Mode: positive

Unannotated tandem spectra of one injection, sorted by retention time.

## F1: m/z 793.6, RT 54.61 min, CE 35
Mass;Int.
765.4;4
757.9;4
747.4;12
737.3;2
734.5;12
733.6;8
728.4;14
722.3;3
665.3;3
617.5;5
614.5;100
613.9;24
596.3;22
586.2;7
568.4;5
532.2;4
522.0;2
471.8;11
470.9;14
463.1;5
430.1;3
410.1;2
395.0;4
363.6;6
338.1;5
336.3;2
333.5;7
307.3;3

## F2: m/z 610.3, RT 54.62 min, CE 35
Mass;Int.
593.3;4
592.3;3
578.2;29
577.1;4
561.4;2
449.2;100
448.2;60
437.1;10
436.0;10
414.3;2
413.3;2
405.1;2
398.2;88
397.2;50
381.4;2
369.2;10
368.2;5
366.2;13
365.2;7
348.3;2
337.1;2
237.3;4
236.2;6
224.2;2
196.2;6
195.1;16
192.2;2
174.2;2

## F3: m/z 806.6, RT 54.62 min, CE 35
Mass;Int.
613.4;100
595.4;31
548.0;16
543.5;3
539.4;5
531.4;3
529.2;3
527.9;2
521.5;12
515.6;2
503.4;5
501.3;2
489.3;4
487.4;4
465.5;2
435.4;2
407.4;2
365.3;2
353.4;2
339.4;3
337.4;12
335.2;46
333.2;8
323.3;2
317.2;5
261.2;2
259.3;3
241.3;3

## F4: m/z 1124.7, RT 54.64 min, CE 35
Mass;Int.
1106.6;26
1096.6;4
1067.6;2
1066.6;100
1065.8;10
1062.7;2
1038.6;3
995.6;6
994.6;1
967.6;1
949.8;2
899.5;2
864.5;2

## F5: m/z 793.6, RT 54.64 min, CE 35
Mass;Int.
784.1;9
776.3;19
775.1;9
764.5;8
759.4;8
757.9;16
740.4;5
733.2;12
630.3;6
615.4;12
614.4;100
613.4;4
596.4;33
554.3;14
548.7;6
530.6;9
518.9;5
515.3;13
503.1;10
497.5;6
486.4;12
463.4;20
371.6;8
368.5;4
336.2;14
313.3;3
267.2;12
240.5;7

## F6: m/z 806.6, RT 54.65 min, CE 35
Mass;Int.
757.2;2
613.5;100
595.5;34
594.8;2
548.2;17
543.4;4
539.3;6
531.4;3
529.4;4
521.4;11
517.3;4
503.4;10
485.4;2
437.4;2
433.4;3
417.4;2
407.4;2
397.3;2
355.1;2
351.4;3
337.3;13
335.3;37
333.3;7
317.4;2
261.3;3
259.2;4
243.5;3
241.3;2

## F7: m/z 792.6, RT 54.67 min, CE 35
Mass;Int.
784.6;18
774.7;18
772.5;27
757.3;8
738.8;5
721.7;4
613.4;100
595.2;22
593.5;9
591.6;8
589.3;5
567.2;4
551.5;7
543.3;4
540.0;10
529.4;4
525.3;5
497.4;5
479.3;4
469.3;10
453.3;5
349.0;5
337.2;8
335.3;21
323.2;4
314.6;8
285.2;6
261.0;6

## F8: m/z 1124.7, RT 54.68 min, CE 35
Mass;Int.
1106.6;24
1105.6;18
1096.6;3
1095.7;3
1067.5;2
1066.6;100
1065.6;76
1062.8;2
1061.7;1
1038.7;4
1037.7;3
995.6;7
994.5;6
949.7;1
948.6;1
899.6;1
898.5;2
864.5;2
863.4;2

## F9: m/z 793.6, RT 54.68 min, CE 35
Mass;Int.
776.4;3
758.3;18
757.4;4
725.5;14
637.3;4
614.5;100
613.4;25
596.6;19
586.4;7
542.3;11
534.4;13
518.1;7
515.1;3
504.3;6
485.7;3
478.5;4
470.9;15
466.7;7
463.5;12
410.6;6
373.4;3
357.2;3
337.4;4
331.5;4
327.1;3
301.9;5
270.4;3
247.3;5

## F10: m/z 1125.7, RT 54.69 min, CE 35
Mass;Int.
1107.6;32
1097.6;4
1068.6;1
1067.6;100
1066.9;26
1066.0;4
1063.7;1
1039.6;4
996.7;7
995.7;3
950.6;2
865.4;2

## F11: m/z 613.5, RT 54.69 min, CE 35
Mass;Int.
595.5;90
577.4;4
557.5;4
543.2;6
539.3;19
531.4;5
529.4;7
521.4;38
517.6;5
515.4;6
503.4;17
489.4;12
475.2;5
469.4;4
457.6;4
451.3;5
449.3;7
448.3;100
443.4;5
399.2;5
397.4;4
383.4;5
337.3;10
335.4;10
299.3;5
261.2;4
241.2;5
187.2;5

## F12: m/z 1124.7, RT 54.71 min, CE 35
Mass;Int.
1106.6;25
1096.7;4
1067.6;2
1066.5;100
1062.7;2
1038.6;3
995.6;7
994.5;1
899.6;1
864.6;2

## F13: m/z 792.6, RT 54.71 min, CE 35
Mass;Int.
772.4;9
757.4;8
742.4;4
733.7;4
732.9;21
721.8;3
663.8;7
660.9;6
653.1;8
630.6;3
613.4;100
595.5;39
585.2;4
581.3;4
567.5;11
521.5;7
517.4;8
513.2;6
503.5;5
471.2;4
463.0;6
458.2;4
387.4;4
359.3;4
349.6;3
339.4;4
337.3;8
331.2;4

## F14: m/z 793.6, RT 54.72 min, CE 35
Mass;Int.
775.7;3
774.4;4
773.6;3
758.4;7
747.3;4
730.3;14
728.7;7
727.6;6
719.7;4
709.0;3
700.2;10
667.5;6
649.1;9
631.1;2
618.0;9
614.3;100
577.7;6
497.1;21
463.9;3
447.6;2
441.4;8
432.0;6
343.4;3
341.6;14
337.5;5
335.9;12
327.1;5
311.2;4

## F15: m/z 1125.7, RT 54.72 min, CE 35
Mass;Int.
1107.6;30
1097.7;5
1068.6;2
1067.7;100
1066.9;19
1065.8;2
1063.6;2
1039.7;4
1038.7;2
996.6;7
995.5;2
900.6;2
865.4;2

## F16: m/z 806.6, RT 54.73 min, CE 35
Mass;Int.
757.1;2
613.5;100
595.4;35
577.3;2
557.2;2
548.0;13
539.4;5
529.0;2
521.6;9
515.5;2
503.5;10
489.4;3
485.4;4
479.2;3
451.6;2
433.5;3
351.3;2
343.4;3
337.2;14
335.3;38
333.4;4
317.1;3
309.3;3
279.5;2
261.4;4
259.2;3
241.3;2
239.4;2

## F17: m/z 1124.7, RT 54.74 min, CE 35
Mass;Int.
1106.7;25
1106.1;5
1096.6;6
1067.7;1
1066.7;100
1066.0;27
1062.6;2
1038.7;4
1038.0;1
995.5;8
994.7;2
949.6;1
899.6;2
864.6;2
863.6;1

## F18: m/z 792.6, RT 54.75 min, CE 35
Mass;Int.
774.6;8
772.6;7
771.9;7
757.7;7
732.8;11
680.0;4
613.5;100
595.4;15
585.5;5
559.6;11
554.2;19
547.5;4
543.4;4
541.4;10
539.3;10
524.2;5
491.1;5
485.2;7
480.2;4
479.3;10
471.0;6
459.4;5
446.9;4
423.5;7
397.5;7
333.5;8
314.9;4
307.3;4

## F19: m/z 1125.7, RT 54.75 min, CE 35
Mass;Int.
1107.7;26
1107.1;2
1097.6;5
1068.5;2
1067.6;100
1066.8;18
1065.6;2
1063.7;2
1039.6;5
996.7;7
995.8;2
950.6;1
865.5;1
864.6;1

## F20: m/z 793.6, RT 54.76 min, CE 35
Mass;Int.
761.6;5
756.1;7
747.7;8
746.9;5
735.7;6
721.8;6
693.2;12
690.9;9
650.3;3
626.4;6
614.4;100
613.4;17
596.6;4
538.2;4
525.2;4
517.1;7
504.3;8
476.5;14
471.5;11
458.6;7
373.1;12
371.9;4
336.4;16
335.3;18
317.1;7
315.2;5
301.5;3
270.2;4

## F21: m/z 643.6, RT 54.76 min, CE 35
Mass;Int.
626.4;2
625.3;100
612.0;2
610.2;4
594.5;2
556.3;2
532.4;5
515.4;5
500.2;4
486.4;5
484.3;7
478.1;37
450.2;3
448.4;2
445.9;6
435.3;3
432.0;9
431.3;56
430.6;11
410.5;3
406.3;4
381.3;3
315.2;3
309.6;4
306.9;4
289.4;4
284.9;2
260.3;3

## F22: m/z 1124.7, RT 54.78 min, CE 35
Mass;Int.
1106.6;24
1096.6;4
1067.5;2
1066.6;100
1062.7;2
1038.7;5
995.6;7
994.7;1
949.6;1
899.5;2
864.4;2

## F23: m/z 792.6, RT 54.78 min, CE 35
Mass;Int.
775.1;11
772.6;23
757.7;12
746.4;5
742.8;14
739.5;5
732.9;14
724.9;9
717.5;6
697.6;9
613.5;100
595.5;26
571.4;5
569.7;12
567.5;11
554.7;6
554.0;73
549.3;17
542.4;11
529.3;10
515.2;6
489.4;20
478.9;6
470.1;6
464.9;5
337.4;25
333.6;12
269.0;5

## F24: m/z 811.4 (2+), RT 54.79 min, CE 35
Mass;Int.
1223.5;3
1222.5;7
1221.4;3
1166.7;5
1165.5;17
1164.5;11
1066.5;5
1065.6;5
995.4;3
994.5;3
802.0;3
794.5;3
793.7;11
788.5;23
737.4;32
736.7;100
728.1;6
723.5;5
722.8;15
681.0;16
680.2;62
671.5;3
666.9;6
666.2;13
553.3;6
533.3;12
519.4;17
308.2;3

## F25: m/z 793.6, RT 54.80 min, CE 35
Mass;Int.
775.8;18
773.3;17
761.5;37
749.7;13
698.5;27
671.8;19
614.6;100
613.4;43
609.2;21
596.1;45
586.5;20
554.3;58
543.4;20
502.4;19
498.3;36
482.5;13
478.8;32
475.6;19
471.8;41
437.4;14
407.3;19
404.2;13
392.1;18
379.4;13
337.5;16
325.4;19
301.5;17
281.0;20

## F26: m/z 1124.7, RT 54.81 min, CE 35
Mass;Int.
1106.7;29
1096.7;4
1067.6;2
1066.6;100
1066.0;17
1062.5;2
1038.7;4
995.6;7
994.6;1
949.7;1
899.5;2
864.5;3

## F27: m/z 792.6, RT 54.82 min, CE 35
Mass;Int.
774.4;34
772.4;13
761.0;7
756.9;11
742.2;5
732.6;20
632.6;5
621.2;7
613.6;100
611.2;7
581.5;6
554.7;12
553.8;97
541.4;5
539.7;7
529.7;7
504.9;4
503.4;3
479.5;4
471.3;18
463.3;13
437.1;6
405.0;22
385.5;13
375.7;4
337.5;7
335.5;20
319.6;6

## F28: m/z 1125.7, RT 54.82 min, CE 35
Mass;Int.
1107.6;27
1106.9;3
1097.6;4
1068.6;1
1067.6;100
1066.8;15
1065.9;3
1063.7;1
1039.6;3
996.5;6
995.6;2
950.7;1
900.6;1
865.5;2
864.5;1

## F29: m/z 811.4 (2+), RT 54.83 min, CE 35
Mass;Int.
1222.5;5
1221.5;6
1166.5;4
1165.5;13
1164.5;15
1066.5;6
1065.5;6
995.4;2
994.4;4
794.0;5
793.2;7
788.9;4
788.2;18
737.4;18
736.6;100
728.5;3
727.7;4
723.1;10
722.3;6
681.0;10
680.1;60
666.9;3
666.1;15
533.3;9
519.3;13
456.2;3
439.3;2
308.3;3

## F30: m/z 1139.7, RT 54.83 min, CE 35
Mass;Int.
1122.7;2
1121.6;37
1111.5;2
1082.5;3
1081.6;100
1053.7;2
1010.5;5
914.6;1

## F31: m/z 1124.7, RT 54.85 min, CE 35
Mass;Int.
1106.6;22
1106.0;2
1096.6;3
1066.5;100
1062.8;1
1038.7;3
995.7;6
994.9;1
864.6;2

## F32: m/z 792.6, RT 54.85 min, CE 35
Mass;Int.
774.3;35
772.6;7
769.4;11
756.6;12
732.7;11
702.8;9
680.8;8
673.3;10
615.6;6
613.4;100
602.5;18
595.1;23
585.2;39
566.4;7
554.1;87
543.4;10
538.3;31
529.4;13
502.4;9
473.6;8
470.7;11
405.4;8
373.1;8
365.9;7
343.3;7
335.2;21
307.3;13
269.0;7

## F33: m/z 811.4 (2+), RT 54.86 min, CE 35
Mass;Int.
1223.6;2
1222.5;5
1221.5;7
1166.6;4
1165.5;10
1164.5;15
1066.5;4
1065.5;7
994.5;4
802.0;2
793.6;7
792.7;2
789.0;3
788.2;17
737.4;17
736.6;100
728.5;2
727.7;4
723.4;4
722.6;13
681.0;8
680.1;50
666.5;10
665.8;7
533.3;10
519.3;11
439.1;2
308.2;3

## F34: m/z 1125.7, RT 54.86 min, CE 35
Mass;Int.
1107.6;23
1097.7;3
1068.5;2
1067.5;100
1065.8;2
1063.7;2
1039.7;4
996.6;6
995.6;2
900.6;1
865.5;2
864.5;1

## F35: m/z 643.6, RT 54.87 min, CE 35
Mass;Int.
626.4;15
625.2;100
623.2;7
615.5;9
613.0;5
611.0;6
599.2;5
597.5;4
585.5;4
534.2;3
478.2;36
457.2;4
448.2;5
432.5;3
431.2;45
430.2;7
414.3;3
413.2;6
404.8;5
400.5;4
357.0;3
325.3;3
306.3;5
267.7;8
256.5;4
247.3;6
199.2;4
196.3;3

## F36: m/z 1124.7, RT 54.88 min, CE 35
Mass;Int.
1106.6;30
1096.7;4
1067.6;1
1066.6;100
1065.7;18
1062.6;1
1038.7;4
995.6;8
994.6;2
949.6;1
899.5;2
864.4;3
863.4;1

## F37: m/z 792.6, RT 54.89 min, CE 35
Mass;Int.
774.3;8
772.3;11
743.3;6
733.7;10
669.6;9
653.5;5
613.5;100
609.2;5
595.3;16
576.3;5
554.5;12
553.7;88
498.5;11
496.8;9
489.1;5
480.1;36
470.7;15
459.6;5
431.3;8
337.1;6
335.5;10
333.2;8
329.4;4
325.0;15
313.3;7
283.2;4
281.1;4
251.4;8

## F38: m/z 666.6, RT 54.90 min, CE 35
Mass;Int.
658.7;100
657.5;30
648.1;16
631.6;16
630.2;8
620.0;14
619.4;27
617.3;29
610.3;27
607.1;18
574.8;45
569.1;15
553.2;70
540.4;12
534.0;32
520.6;12
501.7;47
500.1;64
467.5;21
460.9;19
454.3;9
448.3;39
414.1;31
373.4;24
348.1;25
335.5;15
311.2;11
252.0;99

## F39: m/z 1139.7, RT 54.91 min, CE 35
Mass;Int.
1121.6;38
1111.7;2
1082.6;1
1081.5;100
1053.5;3
1010.4;4
914.5;3

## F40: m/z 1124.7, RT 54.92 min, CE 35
Mass;Int.
1106.6;29
1096.6;4
1067.6;2
1066.6;100
1066.0;18
1062.7;2
1038.6;4
995.6;9
994.6;1
949.7;1
899.5;2
864.5;3

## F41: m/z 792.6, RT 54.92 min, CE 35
Mass;Int.
772.6;4
732.9;13
722.6;17
717.3;6
623.5;21
613.3;39
580.4;12
554.0;100
553.3;78
541.3;8
537.2;10
521.0;5
517.6;10
514.4;10
480.0;8
479.2;16
471.7;8
470.8;20
451.3;8
437.4;5
402.4;9
342.6;9
335.3;11
323.3;5
281.1;6
279.1;5
271.4;8
261.2;5

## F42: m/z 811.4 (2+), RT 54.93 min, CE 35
Mass;Int.
1223.6;3
1222.6;7
1221.8;6
1166.6;5
1165.6;14
1164.6;11
1066.5;7
1065.5;5
995.5;3
994.4;3
801.8;2
794.4;2
793.6;8
789.0;5
788.3;18
737.9;3
737.0;100
736.3;19
728.0;8
722.9;17
680.9;13
680.2;54
666.9;5
666.2;14
553.4;2
533.3;16
519.3;10
308.2;4

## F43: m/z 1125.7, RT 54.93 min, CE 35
Mass;Int.
1107.7;26
1107.0;1
1097.7;4
1068.5;1
1067.6;100
1066.9;22
1065.5;1
1063.7;2
1039.6;4
996.7;6
995.8;2
995.0;1
950.6;1
900.5;1
865.5;2

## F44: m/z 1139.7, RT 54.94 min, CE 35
Mass;Int.
1121.6;42
1111.7;3
1093.7;1
1082.7;2
1081.5;100
1053.7;3
1010.5;5
914.6;1

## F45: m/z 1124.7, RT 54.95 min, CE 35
Mass;Int.
1106.6;27
1096.7;4
1067.6;2
1066.5;100
1062.8;1
1038.5;4
995.6;7
994.6;1
949.6;1
899.5;2
882.3;1
864.5;2

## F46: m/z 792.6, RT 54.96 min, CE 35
Mass;Int.
774.6;16
760.5;13
734.5;13
664.3;8
645.0;19
613.5;100
607.5;6
595.6;9
592.9;16
585.4;18
580.9;7
554.8;22
554.0;92
540.4;6
539.4;14
527.5;9
521.3;18
480.2;10
470.4;10
463.4;9
434.5;7
411.3;8
365.3;19
323.7;11
317.5;13
283.4;14
259.3;11
250.2;19

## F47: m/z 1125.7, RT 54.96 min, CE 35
Mass;Int.
1107.6;30
1107.0;4
1097.6;6
1067.6;100
1067.0;37
1065.8;2
1063.7;2
1039.6;5
996.6;9
995.5;3
950.8;1
900.5;1
899.4;1
865.6;2
864.9;1

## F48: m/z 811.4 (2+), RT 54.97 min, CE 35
Mass;Int.
1223.6;4
1222.6;7
1221.6;5
1166.6;5
1165.6;16
1164.6;11
1066.5;8
1065.4;6
995.5;5
994.5;3
801.9;3
794.4;3
793.6;12
789.0;4
788.3;16
737.5;29
736.7;100
728.3;3
727.7;4
723.5;3
722.8;12
680.9;14
680.2;53
667.0;3
666.1;13
533.3;9
519.4;8
308.2;2

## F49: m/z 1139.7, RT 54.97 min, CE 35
Mass;Int.
1121.6;39
1111.7;3
1082.5;1
1081.6;100
1053.8;4
1010.5;5

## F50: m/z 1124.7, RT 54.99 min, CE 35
Mass;Int.
1106.6;27
1096.6;4
1067.6;2
1066.6;100
1066.0;17
1062.7;2
1038.5;4
995.6;7
899.5;2
882.5;1
864.5;2
863.6;1

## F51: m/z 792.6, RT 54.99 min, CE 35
Mass;Int.
779.3;3
774.8;2
733.8;2
732.5;3
652.4;3
651.4;4
614.9;7
613.4;32
611.7;4
610.3;2
607.3;3
595.5;5
585.4;2
554.0;100
542.4;2
541.5;3
536.3;4
521.5;2
515.2;2
511.5;3
479.2;2
475.5;2
435.9;7
429.9;5
349.4;2
335.5;2
313.9;2
305.3;3
